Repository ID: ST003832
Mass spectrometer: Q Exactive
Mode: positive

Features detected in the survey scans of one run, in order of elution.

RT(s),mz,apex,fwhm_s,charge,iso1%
1141,748.775,6.0e4,6,-,-
1141,624.776,5.8e4,8,-,-
1141,602.794,5.5e4,8,-,-
1141,144.932,5.5e4,21,-,-
1141,854.738,5.2e4,8,-,-
1141,646.758,4.6e4,8,-,-
1141,770.757,4.2e4,8,-,-
1143,372.829,4.2e5,11,-,-
1143,412.822,3.1e5,11,-,-
1143,478.794,2.2e5,11,-,-
1143,584.758,1.2e5,9,-,-
1143,434.830,1.2e5,11,-,-
1143,558.830,1.1e5,11,-,-
1143,412.847,1.1e5,11,-,-
1143,518.812,8.6e4,9,-,-
1143,562.775,6.7e4,6,-,-
1143,540.794,6.1e4,9,-,-
1143,686.776,6.0e4,8,-,-
1143,374.827,5.1e4,9,-,-
1143,668.739,5.0e4,6,-,-
1143,702.749,4.8e4,6,-,-
1143,578.750,4.7e4,8,-,-
1143,746.714,4.7e4,6,-,-
1143,414.819,4.4e4,8,-,-
1143,290.909,4.4e4,11,-,-
1143,640.749,4.4e4,6,-,-
1143,346.850,4.2e4,8,-,-
1143,706.694,4.1e4,6,-,-
1144,350.847,3.2e5,12,-,-
1144,494.767,1.5e5,9,-,-
1144,144.922,1.2e5,12,-,-
1144,496.830,1.0e5,11,-,-
1144,534.761,7.7e4,9,-,-
1144,600.731,6.8e4,8,-,-
1144,160.893,5.7e4,23,-,-
1144,144.935,5.1e4,12,-,-
1144,352.845,5.0e4,8,-,-
1144,680.767,4.0e4,9,-,-
1144,618.767,3.8e4,9,-,-
1146,388.803,3.0e5,12,-,-
1146,428.796,1.9e5,9,-,-
1146,328.865,1.5e5,14,-,-
1146,512.804,9.1e4,11,-,-
1146,574.804,8.9e4,11,-,-
1146,240.886,8.8e4,14,-,-
1146,472.786,8.3e4,9,-,-
1146,160.910,6.1e4,14,-,-
1146,390.801,5.9e4,9,-,-
1146,596.786,5.7e4,9,-,-
1146,616.705,5.3e4,8,-,-
1146,534.786,5.3e4,11,-,-
1146,284.876,5.2e4,12,-,-
1146,718.723,4.2e4,8,-,-
1146,634.741,3.9e4,8,-,-
1146,550.735,3.8e4,9,-,-
1148,80.954,1.5e5,23,-,-
1148,324.829,1.4e5,12,-,-
1148,444.770,1.2e5,12,-,-
1148,510.742,1.1e5,9,-,-
1148,450.804,9.8e4,12,-,-
1148,428.821,9.7e4,14,-,-
1148,160.896,9.3e4,18,-,-
1148,488.760,8.3e4,9,-,-
1148,612.759,6.5e4,11,-,-
1148,156.945,4.6e4,31,-,-
1148,734.697,4.4e4,8,-,-
1148,696.741,4.3e4,11,-,-
1148,632.678,3.8e4,8,-,-
1148,166.097,3.8e4,68,-,-
1149,366.821,2.2e5,14,-,-
1149,526.715,1.3e5,9,-,-
1149,528.778,9.5e4,12,-,-
1149,590.778,8.9e4,12,-,-
1149,550.760,5.5e4,12,-,-
1149,750.670,5.4e4,11,-,-
1149,368.819,4.9e4,14,-,-
1149,588.716,3.9e4,14,-,-
1149,346.837,3.8e4,18,-,-
1151,404.777,2.1e5,14,-,-
1151,344.839,1.7e5,15,-,-
1151,244.883,1.1e5,17,-,-
1151,466.778,1.1e5,12,-,-
1151,160.908,9.8e4,18,-,-
1151,460.744,9.0e4,12,-,-
1151,164.898,8.3e4,22,-,-
1151,504.734,7.4e4,12,-,-
1151,542.690,6.8e4,15,-,-
1151,566.733,6.2e4,12,-,-
1151,160.954,5.2e4,20,-,-
1151,712.715,5.0e4,9,-,-
1151,650.716,4.4e4,9,-,-
1151,462.742,4.2e4,12,-,-
1152,338.805,4.4e5,17,-,-
1152,382.795,2.9e5,17,-,-
1152,444.795,1.8e5,17,-,-
1152,160.894,1.0e5,18,-,-
1152,262.855,8.4e4,18,-,-
1152,384.793,8.1e4,17,-,-
1152,628.734,7.4e4,14,-,-
1152,176.866,6.9e4,17,-,-
